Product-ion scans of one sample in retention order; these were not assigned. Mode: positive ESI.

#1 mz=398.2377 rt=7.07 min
73.034   33 / 90.979   55 / 94.037   55 / 126.092   43 / 187.145   21 / 372.133   34 / 385.135   60 / 398.240   999

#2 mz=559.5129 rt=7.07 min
109.103   62 / 126.028   60 / 126.979   131 / 131.037   113 / 176.028   105 / 469.311   94 / 504.447   72 / 515.320   325 / 531.311   124 / 559.516   999

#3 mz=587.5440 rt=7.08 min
278.276   44 / 282.770   24 / 343.776   291 / 343.865   46 / 417.068   38 / 474.410   100 / 499.465   48 / 527.347   49 / 537.362   147 / 587.550   999

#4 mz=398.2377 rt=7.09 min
85.997   58 / 95.089   47 / 149.056   54 / 216.751   15 / 230.187   119 / 272.231   81 / 327.154   22 / 382.211   70 / 398.241   999

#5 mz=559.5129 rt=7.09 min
130.084   51 / 140.052   49 / 165.961   65 / 183.058   83 / 269.036   83 / 515.316   138 / 516.313   47 / 516.342   49 / 517.324   114 / 559.513   999

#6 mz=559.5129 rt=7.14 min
96.055   137 / 129.990   70 / 210.123   72 / 326.278   108 / 458.288   105 / 469.324   65 / 473.258   104 / 515.328   108 / 516.311   87 / 559.514   999

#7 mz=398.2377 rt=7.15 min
57.068   146 / 64.980   87 / 73.026   28 / 85.998   27 / 202.160   24 / 227.104   28 / 269.135   30 / 298.159   23 / 314.176   42 / 398.238   999

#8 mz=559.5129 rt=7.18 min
57.068   107 / 139.074   40 / 149.128   41 / 183.066   87 / 283.254   53 / 457.266   62 / 475.402   40 / 515.310   101 / 516.341   36 / 559.511   999

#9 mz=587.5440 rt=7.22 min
87.045   94 / 165.089   44 / 264.267   14 / 283.162   30 / 286.269   24 / 298.250   37 / 509.191   47 / 553.313   40 / 566.197   45 / 587.546   999

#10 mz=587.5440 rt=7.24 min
136.086   37 / 158.962   29 / 209.128   44 / 263.231   65 / 376.276   65 / 448.386   38 / 570.500   48 / 572.508   56 / 574.161   50 / 587.544   999

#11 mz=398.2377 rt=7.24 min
222.984   134 / 253.139   64 / 382.235   24 / 398.238   999

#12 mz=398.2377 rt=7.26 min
85.996   136 / 143.096   93 / 152.986   45 / 333.033   468 / 333.065   82 / 333.126   19 / 387.785   29 / 398.242   999

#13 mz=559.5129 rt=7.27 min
139.076   58 / 195.099   64 / 197.109   100 / 416.220   100 / 457.267   97 / 513.377   58 / 515.310   207 / 516.169   51 / 516.319   66 / 559.515   999

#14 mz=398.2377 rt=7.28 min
73.085   23 / 91.054   61 / 96.016   77 / 245.220   20 / 383.211   86 / 398.243   999

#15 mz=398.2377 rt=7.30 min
85.996   358 / 87.042   752 / 155.080   653 / 158.105   755 / 313.172   512 / 382.211   999

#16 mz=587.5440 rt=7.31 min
58.034   98 / 129.985   43 / 301.103   27 / 318.215   41 / 324.270   69 / 353.310   54 / 382.338   77 / 434.386   133 / 523.694   58 / 587.548   999

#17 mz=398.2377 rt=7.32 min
90.976   48 / 301.168   51 / 311.181   64 / 353.226   132 / 382.208   115 / 382.248   119 / 398.240   999

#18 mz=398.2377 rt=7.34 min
85.995   96 / 91.051   185 / 129.990   23 / 382.209   49 / 396.736   20 / 398.240   999

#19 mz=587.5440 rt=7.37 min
90.975   41 / 161.119   25 / 265.180   73 / 371.156   15 / 461.398   33 / 474.409   29 / 565.384   53 / 570.551   22 / 585.305   26 / 587.545   999

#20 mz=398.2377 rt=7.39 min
64.976   161 / 73.025   50 / 239.117   148 / 382.216   62 / 395.990   22 / 396.096   16 / 398.240   999

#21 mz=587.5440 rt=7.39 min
90.977   106 / 121.060   137 / 173.140   30 / 209.130   74 / 269.128   52 / 380.700   23 / 386.987   40 / 545.359   9 / 585.816   27 / 587.541   999

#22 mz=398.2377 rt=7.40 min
90.978   143 / 313.174   23 / 332.658   36 / 368.334   33 / 382.220   32 / 398.236   999

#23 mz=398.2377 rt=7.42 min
57.073   31 / 73.025   167 / 85.994   85 / 253.143   41 / 272.108   121 / 314.179   47 / 353.223   27 / 357.048   18 / 398.238   999

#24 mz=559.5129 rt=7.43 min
110.030   50 / 111.042   48 / 197.107   36 / 323.334   21 / 341.112   26 / 458.264   66 / 515.321   143 / 515.374   13 / 516.309   61 / 559.512   999

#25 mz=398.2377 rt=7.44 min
73.026   83 / 91.050   118 / 233.814   134 / 238.124   65 / 255.081   132 / 295.183   119 / 313.176   37 / 383.229   15 / 398.241   999

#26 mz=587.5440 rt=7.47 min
87.045   36 / 111.956   22 / 268.059   16 / 273.809   24 / 311.254   20 / 312.260   17 / 397.303   39 / 545.160   24 / 566.389   34 / 587.542   999

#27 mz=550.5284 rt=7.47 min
81.032   102 / 85.997   97 / 87.047   109 / 95.084   102 / 127.034   151 / 188.141   121 / 293.115   77 / 410.384   67 / 530.332   116 / 550.536   999

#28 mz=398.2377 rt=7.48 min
64.978   118 / 67.014   93 / 73.027   43 / 129.983   46 / 222.817   44 / 398.239   999

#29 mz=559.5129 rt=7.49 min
126.021   49 / 225.110   31 / 299.133   48 / 411.273   30 / 457.268   57 / 469.314   48 / 473.259   52 / 515.317   113 / 542.554   34 / 559.514   999

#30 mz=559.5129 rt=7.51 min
97.101   59 / 123.114   62 / 126.027   64 / 158.967   70 / 180.109   66 / 353.225   87 / 461.246   64 / 515.312   74 / 544.584   68 / 559.514   999

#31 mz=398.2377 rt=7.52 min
73.027   75 / 85.996   38 / 340.208   47 / 382.203   25 / 398.241   999

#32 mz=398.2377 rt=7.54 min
112.092   70 / 129.994   110 / 259.227   38 / 261.881   59 / 398.237   999

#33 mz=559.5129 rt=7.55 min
64.976   40 / 186.121   45 / 299.141   40 / 357.187   78 / 411.264   42 / 412.269   46 / 457.283   101 / 515.321   78 / 516.316   48 / 559.519   999

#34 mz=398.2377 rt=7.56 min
68.994   142 / 85.099   53 / 168.861   145 / 398.240   999

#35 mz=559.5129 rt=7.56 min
138.059   55 / 257.151   77 / 262.237   98 / 267.193   91 / 513.368   60 / 514.412   53 / 515.311   233 / 516.337   51 / 545.487   54 / 559.516   999

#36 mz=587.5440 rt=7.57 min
85.101   52 / 149.133   22 / 322.243   21 / 387.143   24 / 538.048   20 / 565.375   49 / 565.914   14 / 567.861   40 / 570.492   13 / 587.549   999

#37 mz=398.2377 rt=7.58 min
85.999   148 / 129.986   38 / 131.085   47 / 233.806   109 / 395.800   40 / 398.242   999

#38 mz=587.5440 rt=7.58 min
59.046   188 / 169.971   84 / 405.343   108 / 472.123   46 / 475.283   64 / 475.336   73 / 481.653   104 / 533.186   40 / 565.379   117 / 587.548   999

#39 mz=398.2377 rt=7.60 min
85.075   115 / 99.079   45 / 111.094   12 / 149.127   26 / 245.130   27 / 265.190   33 / 295.178   39 / 353.233   23 / 382.218   24 / 398.239   999

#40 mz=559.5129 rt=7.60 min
107.964   123 / 110.032   80 / 181.117   120 / 204.023   53 / 282.276   107 / 287.944   58 / 411.381   45 / 515.317   526 / 536.366   68 / 559.519   999

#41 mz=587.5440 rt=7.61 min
56.059   36 / 80.948   37 / 168.065   133 / 198.043   34 / 545.362   45 / 565.399   75 / 572.519   39 / 584.486   31 / 587.546   999

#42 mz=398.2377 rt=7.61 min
85.995   63 / 119.083   56 / 272.167   92 / 311.136   71 / 353.239   154 / 382.215   47 / 383.212   90 / 398.239   999

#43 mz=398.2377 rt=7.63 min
118.974   54 / 154.971   20 / 297.203   36 / 313.164   36 / 398.238   999

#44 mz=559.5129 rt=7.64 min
90.975   161 / 183.057   49 / 311.252   51 / 333.241   92 / 347.029   73 / 457.272   207 / 515.327   133 / 516.318   175 / 517.364   25 / 559.511   999

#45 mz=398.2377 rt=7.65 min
59.048   151 / 128.070   157 / 176.092   40 / 371.079   93 / 382.209   105 / 396.169   50 / 398.241   999

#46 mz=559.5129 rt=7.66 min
57.069   105 / 157.099   72 / 188.032   35 / 204.083   72 / 284.150   40 / 457.273   33 / 469.308   106 / 515.319   144 / 516.319   60 / 559.513   999

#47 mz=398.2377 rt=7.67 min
57.067   150 / 299.142   96 / 382.203   220 / 382.363   41 / 396.044   9 / 398.241   999

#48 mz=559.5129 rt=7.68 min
60.041   153 / 86.094   137 / 110.057   77 / 139.069   95 / 177.131   93 / 214.160   68 / 399.221   89 / 515.314   414 / 516.319   101 / 559.514   999

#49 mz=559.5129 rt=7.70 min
57.068   131 / 87.042   128 / 168.070   154 / 306.224   63 / 313.274   77 / 513.371   67 / 515.314   428 / 516.314   125 / 517.291   75 / 559.512   999

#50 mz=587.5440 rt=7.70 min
89.060   52 / 192.026   25 / 240.270   51 / 390.932   20 / 565.386   59 / 587.548   999

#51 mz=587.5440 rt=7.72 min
138.995   24 / 151.971   43 / 381.337   108 / 464.201   70 / 487.323   25 / 519.247   39 / 571.124   9 / 587.545   999

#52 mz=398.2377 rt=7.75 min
62.984   50 / 73.029   22 / 97.090   62 / 99.905   37 / 273.249   53 / 297.077   46 / 313.171   139 / 396.191   13 / 398.243   999

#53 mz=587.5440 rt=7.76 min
81.029   54 / 87.043   102 / 123.113   33 / 201.128   60 / 214.112   104 / 282.271   58 / 309.323   96 / 323.921   35 / 558.496   40 / 587.547   999

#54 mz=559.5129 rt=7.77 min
84.090   40 / 139.071   81 / 140.040   80 / 266.154   75 / 280.878   55 / 308.180   52 / 515.317   170 / 516.312   46 / 516.477   60 / 559.518   999

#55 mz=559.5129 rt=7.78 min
59.049   81 / 226.115   18 / 320.066   23 / 448.378   43 / 457.274   84 / 457.295   67 / 458.271   27 / 515.317   77 / 515.724   16 / 559.513   999

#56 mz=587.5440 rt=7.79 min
85.996   189 / 162.998   93 / 198.122   41 / 216.943   27 / 288.138   44 / 587.546   999

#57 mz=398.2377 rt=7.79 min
67.018   167 / 85.994   72 / 96.045   100 / 245.885   42 / 313.177   31 / 382.228   32 / 398.243   999

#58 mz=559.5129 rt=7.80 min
220.965   150 / 303.235   60 / 309.213   47 / 323.816   85 / 376.257   30 / 513.142   53 / 515.315   100 / 544.503   42 / 556.416   40 / 559.516   999

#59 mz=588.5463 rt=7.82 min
157.101   57 / 161.015   119 / 173.127   38 / 192.095   62 / 232.977   27 / 561.069   99 / 565.782   25 / 588.550   999

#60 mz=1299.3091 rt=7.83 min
175.131   251 / 333.943   167 / 438.891   183 / 537.900   200 / 589.113   259 / 791.849   128 / 877.812   210 / 977.844   196 / 1028.846   196 / 1299.321   999

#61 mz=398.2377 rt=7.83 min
67.012   65 / 178.162   29 / 195.994   37 / 206.099   42 / 243.123   18 / 340.220   46 / 382.203   141 / 398.239   999

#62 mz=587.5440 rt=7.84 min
57.032   37 / 67.017   36 / 162.996   136 / 245.183   160 / 289.126   41 / 390.775   165 / 415.092   37 / 565.382   63 / 585.866   37 / 587.549   999

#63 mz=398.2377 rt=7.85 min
57.074   30 / 67.015   57 / 129.985   60 / 180.108   73 / 182.876   107 / 204.097   34 / 382.223   41 / 398.240   999

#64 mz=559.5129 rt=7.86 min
110.036   154 / 168.079   79 / 266.151   83 / 363.338   82 / 378.309   56 / 411.276   60 / 459.268   89 / 513.332   61 / 515.321   106 / 559.513   999

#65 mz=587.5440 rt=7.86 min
59.052   29 / 110.057   45 / 137.130   38 / 163.999   34 / 228.126   20 / 282.288   17 / 292.198   24 / 490.449   33 / 565.919   42 / 587.549   999

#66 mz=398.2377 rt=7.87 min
57.069   109 / 85.996   163 / 196.000   93 / 269.096   79 / 313.174   92 / 383.215   42 / 396.069   13 / 396.250   59 / 398.242   999

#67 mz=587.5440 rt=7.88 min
57.032   84 / 90.975   81 / 163.074   68 / 214.959   52 / 222.072   63 / 251.230   58 / 274.895   62 / 310.320   40 / 446.369   43 / 587.552   999

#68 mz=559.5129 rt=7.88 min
93.071   64 / 129.987   81 / 168.070   48 / 183.105   49 / 184.107   58 / 257.211   30 / 285.133   36 / 470.307   83 / 515.316   252 / 559.517   999

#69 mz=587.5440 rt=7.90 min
55.054   109 / 69.067   95 / 162.995   76 / 231.194   83 / 360.309   72 / 421.358   48 / 536.366   47 / 572.437   86 / 572.469   26 / 587.549   999

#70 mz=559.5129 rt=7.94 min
81.029   56 / 141.051   38 / 167.071   66 / 178.130   27 / 236.005   35 / 274.047   91 / 389.251   66 / 457.282   104 / 515.311   185 / 559.513   999

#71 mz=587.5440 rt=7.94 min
70.061   22 / 89.064   91 / 107.968   32 / 195.095   37 / 196.101   38 / 247.200   34 / 309.328   66 / 314.187   45 / 585.028   24 / 587.544   999

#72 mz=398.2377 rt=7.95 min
57.068   133 / 164.143   132 / 199.074   41 / 218.187   109 / 313.168   84 / 327.175   37 / 354.738   31 / 383.209   46 / 398.239   999

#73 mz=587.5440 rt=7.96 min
107.964   69 / 232.966   56 / 297.147   97 / 300.269   63 / 310.246   75 / 310.307   73 / 407.706   50 / 565.374   26 / 572.520   54 / 587.542   999

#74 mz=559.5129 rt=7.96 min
57.029   135 / 85.998   39 / 457.271   64 / 459.361   22 / 515.314   253 / 517.262   59 / 517.364   18 / 536.364   30 / 544.370   21 / 559.516   999

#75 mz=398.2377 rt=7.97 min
53.978   77 / 73.026   124 / 90.980   157 / 129.986   72 / 237.149   75 / 258.221   47 / 352.143   79 / 398.239   999

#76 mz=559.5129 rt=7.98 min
183.053   95 / 183.067   94 / 226.117   62 / 414.415   66 / 431.359   74 / 448.550   90 / 457.280   103 / 474.266   70 / 515.322   197 / 559.519   999

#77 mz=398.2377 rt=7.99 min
180.076   94 / 215.165   119 / 216.165   8 / 325.385   33 / 354.247   26 / 398.243   999

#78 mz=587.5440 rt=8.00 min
69.068   55 / 90.978   87 / 121.064   47 / 167.005   59 / 212.139   69 / 500.741   25 / 585.263   18 / 587.549   999

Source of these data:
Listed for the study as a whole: Scopulariopsis sp, Beauveria sp.
Instrument: 6545 Quadrupole Time-of-Flight
Study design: Extracts of many fungi co-isolated from a mullet fish gut were compared by GNPS molecular networking to find producers of scopularide lipodepsipeptides. The runs are extracts of different fungal isolates, with no replicated comparison groups.
Run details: extract: ethyl acetate; material: fungal culture extract; strain: CMB-F169
Data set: FISH LIBRARY Lipodepsipeptides
